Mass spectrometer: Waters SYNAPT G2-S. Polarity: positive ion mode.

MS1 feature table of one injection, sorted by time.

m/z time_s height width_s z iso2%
258.255 9 9.1e2 14 - -
983.173 10 1.1e3 7 - -
1130.203 21 1.5e3 3 - -
1128.206 36 1.1e3 35 1 -
258.255 38 9.3e2 31 - -
1130.207 46 1.4e3 30 - -
1055.197 52 1.8e3 22 - -
362.335 53 1.7e3 67 - -
1055.202 61 1.7e3 2 - -
1131.207 62 8.9e2 13 - -
550.575 62 1.2e3 22 - -
983.184 63 1.2e3 10 - -
1054.196 65 1.6e3 10 - -
1057.195 65 1.1e3 28 - -
1055.198 67 1.4e3 5 - -
1129.209 67 1.3e3 8 - -
537.117 70 9.9e2 6 - -
909.171 77 1.3e3 19 - -
687.132 79 1.4e3 4 - -
538.112 79 8.6e2 15 - -
613.125 80 1.0e3 10 - -
762.145 80 1.0e3 13 1 -
834.160 82 3.1e3 23 - -
983.183 82 1.5e3 8 - -
537.114 82 1.1e3 23 - -
332.375 83 2.5e3 4 - -
212.218 86 9.7e2 6 - -
180.109 86 6.2e3 2 1 -
135.056 86 6.0e3 2 1 -
284.304 86 7.2e3 2 1 -
242.261 86 1.6e3 6 1 -
1054.195 86 1.4e3 14 - -
348.293 87 1.8e3 4 1 -
1056.193 87 1.1e3 3 1 25
752.164 87 9.0e2 41 - -
214.233 90 4.0e3 4 1 -
258.255 90 3.3e3 4 1 -
761.147 90 2.2e3 27 1 14
149.013 90 2.1e3 10 - -
268.238 90 1.4e3 4 - -
